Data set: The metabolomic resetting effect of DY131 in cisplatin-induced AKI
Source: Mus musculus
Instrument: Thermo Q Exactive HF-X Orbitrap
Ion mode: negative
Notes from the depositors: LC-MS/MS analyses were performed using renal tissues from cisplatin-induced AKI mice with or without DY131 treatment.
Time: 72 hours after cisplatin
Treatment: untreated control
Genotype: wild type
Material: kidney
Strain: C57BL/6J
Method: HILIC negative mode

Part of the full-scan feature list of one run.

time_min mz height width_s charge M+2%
0.28 241.058 2.7e5 3 - -
0.39 207.993 2.4e6 4 - -
0.39 283.067 1.2e6 3 - -
0.41 215.001 1.5e7 4 - -
0.41 188.985 1.1e7 4 - -
0.41 226.874 7.6e6 4 - -
0.41 228.871 7.6e6 4 - -
0.41 377.069 3.2e6 5 1 -
0.41 230.868 2.5e6 4 - -
0.41 93.033 1.3e6 4 - -
0.41 335.059 1.3e6 4 - -
0.41 205.977 1.2e6 4 - -
0.41 349.001 1.2e6 7 - -
0.41 337.038 9.8e5 5 - -
0.41 259.028 3.5e5 6 - -
0.43 465.303 1.2e8 4 1 -
0.43 199.996 7.1e7 4 2 -
0.43 187.006 3.5e7 4 - -
0.43 172.990 2.5e7 4 1 5
0.43 293.178 6.6e6 4 1 -
0.43 333.006 6.5e6 4 - -
0.43 200.994 6.0e6 4 2 -
0.43 265.148 5.8e6 4 - -
0.43 463.289 3.7e6 3 - -
0.43 107.049 9.6e5 4 - -
0.43 401.001 7.1e5 4 - -
0.43 363.018 6.0e5 3 - -
0.43 493.335 5.9e5 4 - -
0.44 321.043 5.8e7 4 1 -
0.44 202.017 5.6e6 3 - -
0.44 247.028 1.5e6 4 - -
0.44 309.173 6.7e5 4 - -
0.44 239.996 6.7e5 6 - -
0.44 230.996 4.5e5 6 - -
0.46 339.199 1.5e7 4 1 -
0.46 188.001 4.9e6 3 - -
0.46 253.017 3.4e6 4 - -
0.46 233.012 2.8e6 5 - -
0.47 212.001 1.7e8 4 1 4
0.47 311.168 2.9e7 4 1 -
0.47 325.183 2.4e7 4 1 -
0.47 297.152 8.8e6 3 - -
0.47 249.007 1.3e6 4 - -
0.47 79.956 8.9e5 6 - -
0.47 119.034 7.9e5 4 - -
0.47 206.996 4.0e5 5 - -
0.47 261.007 3.6e5 5 - -
0.49 119.975 9.0e6 4 - -
0.49 217.016 3.9e6 3 - -
0.49 135.970 2.4e6 13 - -
0.49 218.996 1.1e6 4 - -
0.49 96.959 2.8e5 13 - -
0.50 251.095 6.4e6 3 - -
0.50 165.040 3.2e6 3 - -
0.50 239.059 2.3e6 3 - -
0.50 223.028 2.0e6 3 - -
0.50 192.980 1.0e6 6 - -
0.50 203.001 1.0e6 9 - -
0.50 114.935 8.8e5 7 - -
0.50 126.952 8.3e5 5 - -
0.50 149.008 5.3e5 3 - -
0.50 297.046 3.7e5 3 - -
0.52 116.906 1.0e8 4 1 94
0.52 120.900 3.5e7 3 - -
0.52 162.893 7.2e6 3 - -
0.52 160.896 7.2e6 3 - -
0.52 122.897 3.9e6 3 - -
0.52 244.028 3.6e6 5 1 -
0.52 279.994 2.6e6 5 1 -
0.52 164.890 2.4e6 3 - -
0.52 109.051 3.2e5 8 - -
0.53 92.927 7.6e5 4 - -
0.53 675.520 3.1e5 5 - -
0.55 181.991 1.6e6 4 - -
0.55 242.012 2.8e5 5 - -
0.56 203.996 1.2e6 5 - -
0.56 99.019 4.8e5 4 - -
0.58 158.060 5.2e6 4 - -
0.58 239.996 5.3e5 4 - -
0.59 153.981 8.2e6 3 - -
0.59 220.917 6.2e6 4 - -
0.59 222.914 5.5e6 4 - -
0.59 227.996 3.7e6 4 - -
0.59 434.236 3.4e6 3 - -
0.59 80.964 6.2e5 4 - -
0.59 258.007 4.5e5 3 - -
0.61 865.501 3.1e7 4 1 -
0.61 110.974 1.6e7 4 - -
0.61 819.516 7.3e6 3 1 28
0.61 171.011 2.6e6 3 - -
0.61 137.023 1.4e6 3 - -
0.61 144.044 1.3e6 4 - -
0.61 148.972 6.1e5 8 - -
0.61 200.885 4.2e5 5 - -
0.62 255.232 1.8e8 3 1 1
0.62 279.233 1.2e8 3 1 -
0.62 281.248 1.1e8 3 1 -
0.62 327.232 8.8e7 3 1 -
0.62 303.232 8.3e7 3 1 -
0.62 283.264 5.8e7 3 1 -
0.62 747.515 5.2e7 3 1 11
0.62 253.217 2.1e7 3 - -
0.62 329.248 1.1e7 3 - -
0.62 305.248 1.1e7 3 1 -
0.62 745.500 9.4e6 3 1 -
0.62 773.532 8.4e6 3 1 -
0.62 817.501 8.3e6 3 - -
0.62 227.201 6.9e6 3 - -
0.62 776.496 6.7e6 3 1 -
0.62 277.216 6.4e6 4 - -
0.62 301.217 6.3e6 3 1 -
0.62 309.280 4.8e6 3 1 -
0.62 771.515 4.6e6 5 1 -
0.62 307.264 3.9e6 4 - -
0.62 331.263 3.6e6 4 - -
0.62 721.502 3.6e6 3 1 -
0.62 770.507 2.6e6 4 - -
0.62 182.045 2.6e6 4 - -
0.62 241.217 2.2e6 3 - -
0.62 269.248 2.0e6 3 - -
0.62 249.007 1.9e6 4 - -
0.62 225.185 1.5e6 3 - -
0.62 267.232 1.3e6 3 - -
0.62 199.169 1.2e6 3 - -
0.62 358.240 1.1e6 5 - -
0.62 355.263 7.6e5 4 - -
0.62 297.279 5.7e5 5 - -
0.62 171.138 3.9e5 7 - -
0.62 365.342 3.8e5 4 - -
0.62 359.295 3.4e5 5 - -
0.64 357.279 6.9e5 4 - -
0.64 311.295 6.3e5 4 - -
0.64 156.962 4.3e5 4 - -
0.65 254.981 2.9e7 4 - -
0.65 864.573 4.8e6 4 - -
0.65 850.595 3.3e6 4 1 -
0.65 175.024 1.7e6 3 - -
0.65 256.977 1.3e6 3 - -
0.65 868.606 8.1e5 4 - -
0.65 204.981 5.0e5 8 - -
0.65 786.504 3.2e5 7 - -
0.65 893.610 2.7e5 4 - -
0.67 840.577 1.6e6 4 - -
0.67 762.508 9.8e5 13 1 -
0.67 842.589 4.9e5 5 - -
0.67 789.526 4.4e5 5 - -
0.67 159.029 4.1e5 7 - -
0.68 134.046 4.1e5 17 - -
0.71 112.987 3.4e5 6 - -
0.73 141.964 2.9e5 5 - -
0.73 867.512 2.7e5 5 - -
0.74 263.023 2.1e6 5 1 -
0.74 397.258 2.9e5 5 - -
0.76 277.216 2.0e6 5 1 -
0.76 817.500 5.3e5 4 - -
0.76 237.185 4.1e5 5 - -
0.76 819.517 3.8e5 3 - -
0.77 255.232 6.9e7 5 1 1
0.77 253.217 8.8e6 5 1 -
0.77 241.216 9.1e5 5 - -
0.77 251.201 7.4e5 4 - -
0.77 351.220 5.1e5 5 - -
0.77 373.259 5.0e5 5 - -
0.79 227.201 6.4e6 4 1 -
0.79 135.944 3.0e6 12 - -
0.79 95.951 1.9e6 15 - -
0.79 112.954 1.6e6 15 - -
0.79 225.185 9.8e5 4 - -
0.79 235.936 4.8e5 5 - -
0.79 242.012 2.8e5 5 - -
0.80 776.497 2.3e6 3 1 -
0.80 778.511 9.6e5 3 1 -
0.80 233.939 6.7e5 5 - -
0.80 223.170 4.9e5 4 - -
0.80 187.039 4.0e5 4 - -
0.80 146.023 3.2e5 14 - -
0.80 189.033 3.1e5 5 - -
0.80 83.024 2.7e5 16 - -
0.82 199.169 2.0e6 4 - -
0.82 148.039 6.6e5 15 - -
0.82 197.154 4.6e5 3 - -
0.82 126.935 3.3e5 4 - -
0.83 177.039 3.8e6 4 - -
0.83 175.017 7.6e5 6 - -
0.83 127.998 2.9e5 5 - -
0.85 171.138 6.5e5 4 - -
0.88 129.018 8.0e5 7 - -
0.88 116.927 4.2e5 29 - -
0.89 157.122 1.6e6 5 - -
0.89 265.056 3.3e5 5 - -
0.91 205.034 1.6e6 7 1 -
0.91 114.018 3.8e5 5 - -
0.94 106.040 1.1e6 12 - -
0.94 101.023 3.4e5 19 - -
0.95 816.577 6.6e5 17 1 -
0.95 158.201 4.9e5 6 - -
0.95 818.591 3.5e5 17 1 -
0.95 167.001 3.0e5 5 - -
0.97 143.107 1.3e6 6 - -
0.98 358.241 4.1e5 4 - -
1.00 80.916 1.5e7 5 - -
1.00 78.918 1.2e7 5 - -
1.00 129.055 1.1e6 7 - -
1.00 783.517 3.9e5 6 1 -
1.00 627.500 3.3e5 4 1 -
1.00 794.504 2.9e5 4 1 -
1.00 293.175 2.8e5 5 - -
1.01 241.072 5.7e6 5 - -
1.01 121.039 4.5e6 5 1 -
1.01 738.508 9.3e5 9 1 19
1.01 771.515 7.2e5 4 - -
1.01 181.061 6.8e5 4 - -
1.01 244.137 6.0e5 7 1 -
1.01 295.227 3.2e5 4 - -
1.01 222.080 2.7e5 5 - -
1.03 747.516 7.7e6 4 1 13
1.03 773.531 2.1e6 4 1 25
1.03 745.500 1.4e6 4 - -
1.03 772.528 1.4e6 8 - -
1.03 770.511 6.5e5 8 - -
1.03 239.164 4.1e5 7 - -
1.03 164.034 3.5e5 6 - -
1.03 876.610 3.3e5 14 1 23
1.04 242.049 1.4e6 9 - -
1.04 145.013 7.2e5 6 - -
1.06 210.007 1.4e6 6 1 6
1.06 209.066 6.7e5 4 - -
1.07 850.594 1.7e6 22 1 18
1.07 342.247 4.4e5 8 1 -
1.07 892.608 3.3e5 18 1 -
1.07 721.502 2.8e5 9 - -
1.15 122.975 1.3e7 52 1 -
1.15 865.576 1.3e6 62 1 18
1.15 220.917 1.2e6 14 1 94
1.15 207.050 4.6e5 7 - -
1.15 243.044 4.5e5 14 - -
1.15 868.605 4.1e5 20 - -
1.15 224.911 3.7e5 17 - -
1.16 140.985 8.6e5 46 - -
1.18 125.034 1.3e6 5 - -
1.18 208.064 5.2e5 12 - -
1.19 115.075 1.0e6 8 - -
1.19 109.039 9.8e5 16 1 -
1.19 101.023 3.4e5 11 - -
1.21 244.046 1.9e6 6 1 -
1.21 111.008 2.9e5 17 - -
1.22 117.018 7.2e5 14 - -
1.22 189.003 3.2e5 13 - -
1.25 147.029 4.2e5 7 - -
1.27 287.007 2.9e5 6 - -
1.30 124.970 5.4e5 27 - -
1.33 368.991 6.1e6 9 1 91
1.33 372.985 1.7e6 9 1 11
1.35 88.003 5.2e5 58 - -
1.35 196.010 4.1e5 8 - -
1.36 420.998 9.2e5 6 - -
1.36 916.581 5.3e5 6 1 29
1.36 346.944 3.3e5 9 - -
1.38 111.019 1.1e8 6 1 -
1.38 422.994 8.5e5 6 1 31
1.39 902.604 3.0e5 6 1 -
1.45 163.017 7.0e5 9 - -
1.47 194.049 9.7e5 13 1 -
1.50 101.060 4.9e5 14 - -
1.51 142.013 7.7e5 12 - -
1.51 308.099 3.4e5 9 - -
1.54 134.046 3.7e6 10 1 -
1.54 248.078 5.9e5 10 1 -
1.54 356.103 4.5e5 11 1 -
1.60 241.082 3.3e6 8 1 -
1.60 206.012 1.3e6 13 - -
1.60 171.102 1.0e6 12 1 -
1.60 301.103 9.9e5 8 1 -
1.60 407.064 5.6e5 9 1 -
1.60 770.513 5.1e5 9 1 -
1.60 555.273 3.8e5 41 1 -
1.60 750.543 2.9e5 8 - -
1.60 296.081 2.7e5 11 - -
1.62 764.523 1.8e6 8 1 -
1.62 746.512 1.5e6 8 - -
1.62 129.018 1.3e6 70 - -
1.62 788.520 1.3e6 8 1 -
1.62 722.512 1.0e6 9 - -
1.62 748.525 5.6e5 8 1 -
1.62 101.023 5.1e5 18 - -
1.62 774.543 5.0e5 9 1 -
1.62 175.983 4.7e5 65 - -
1.62 233.029 3.7e5 14 - -
1.62 128.034 3.0e5 14 - -
1.62 283.264 2.8e5 8 1 -
1.63 173.008 6.0e5 9 - -
1.63 142.997 5.4e5 24 - -
1.65 113.023 2.4e6 17 1 -
1.65 766.540 2.4e6 8 1 14
1.65 135.970 1.9e6 118 - -
1.65 762.507 1.6e6 8 1 -
1.65 738.508 1.5e6 8 1 18
1.65 177.039 7.8e5 16 - -
1.65 790.539 7.7e5 8 1 -
1.65 85.028 5.3e5 19 - -
1.65 786.507 3.3e5 7 1 -
1.65 237.061 3.2e5 17 - -
1.66 131.034 7.2e5 18 - -
1.66 723.514 4.6e5 9 1 -
1.66 149.044 3.5e5 21 - -
1.66 115.039 3.3e5 41 - -
1.68 151.060 7.4e5 7 - -
1.68 244.137 2.9e5 24 1 -
1.69 103.002 1.2e6 12 - -
1.71 75.007 3.9e5 12 - -
1.72 157.086 1.0e6 7 1 -
1.77 257.175 1.5e6 5 1 -
1.86 287.088 6.3e5 8 1 -
1.87 227.067 2.0e6 7 1 -
1.99 205.028 3.4e6 43 1 5
2.02 180.033 4.2e5 10 - -
2.06 239.016 8.6e5 9 1 -
2.07 121.028 1.8e6 14 1 -
2.16 208.027 4.0e5 9 - -
2.18 140.009 7.1e5 10 - -
2.19 97.003 3.0e5 10 - -
2.22 137.985 5.6e6 17 1 -
2.22 173.117 3.1e5 11 - -
2.27 87.007 1.5e7 15 1 -
2.28 816.577 1.2e6 33 1 -
2.28 188.019 3.7e5 26 - -
2.30 818.591 6.9e5 36 1 -
2.33 102.018 3.4e5 42 - -
2.34 131.070 5.6e5 16 - -
2.37 177.039 5.7e5 22 - -
2.39 99.007 6.8e5 26 - -
2.42 190.035 4.2e5 40 - -
2.43 792.577 8.5e5 24 1 16
2.43 159.029 3.1e5 36 - -
2.48 117.018 4.7e5 26 - -
2.53 361.113 3.3e5 6 1 -
2.54 141.016 8.9e5 54 - -
2.54 301.092 3.9e5 7 - -
2.54 257.077 3.8e5 7 - -
2.56 300.039 1.0e6 12 - -
2.57 197.031 6.7e6 7 1 1
2.57 189.052 4.4e5 6 - -
2.57 165.004 2.9e5 6 - -
2.60 113.023 1.3e6 13 - -
2.60 185.021 3.5e5 9 - -
2.60 238.144 3.3e5 11 - -
2.60 85.028 2.9e5 21 - -
2.62 149.044 5.7e6 9 1 -
2.62 209.066 3.9e6 10 - -
2.62 89.023 1.9e6 13 1 -
2.62 119.034 1.5e6 95 - -
2.62 131.034 1.2e6 11 - -
2.62 71.013 3.3e5 10 - -
2.63 124.990 4.2e7 6 1 5
2.63 94.980 1.7e6 8 - -
2.63 79.956 5.7e5 8 - -
2.63 137.939 4.2e5 25 - -
2.63 106.980 3.5e5 6 - -
2.65 874.596 6.0e5 6 1 -
2.66 128.016 3.5e5 6 - -
2.66 169.007 3.4e5 7 - -
2.66 210.112 3.1e5 7 - -
2.66 165.055 2.7e5 6 - -
2.68 772.528 4.0e6 6 1 -
2.68 555.273 1.5e6 9 1 -
2.71 770.514 1.6e6 6 1 -
2.71 876.609 9.7e5 8 1 23
2.72 892.608 9.4e5 7 1 22
2.72 750.543 6.7e5 7 1 -
2.72 890.591 4.6e5 7 1 -
2.72 244.976 2.9e5 13 - -
2.74 746.512 4.1e6 5 1 28
2.74 117.055 3.4e6 13 1 -
2.74 888.576 3.4e5 6 1 -
2.75 850.594 5.2e6 6 1 18
2.75 722.512 3.2e6 4 1 11
2.75 868.605 1.2e6 7 1 -
2.75 509.289 3.0e5 11 1 -
2.77 864.574 8.5e6 5 1 23
2.78 788.521 3.6e6 4 1 -
2.78 790.539 2.0e6 5 1 -
2.80 764.523 5.2e6 5 1 -
2.80 840.577 3.6e6 5 1 -
2.80 786.506 7.4e5 5 1 -
2.80 822.565 4.0e5 5 1 -
2.81 766.540 8.6e6 5 1 13
2.81 762.507 5.5e6 4 1 -
2.81 507.272 4.1e5 10 1 -
2.83 844.607 1.3e6 5 1 -
2.83 760.491 5.5e5 4 1 -
2.84 738.508 6.3e6 5 1 17
2.84 736.492 8.1e5 5 1 -
2.86 816.577 5.2e6 5 1 -
2.86 818.591 2.7e6 5 1 -
2.87 742.538 7.4e5 5 1 18
2.87 982.578 4.9e5 5 1 -
2.89 792.577 2.9e6 5 1 13
2.89 790.559 5.7e5 4 1 -
2.89 1000.621 4.9e5 5 1 -
2.89 135.049 4.1e5 7 - -
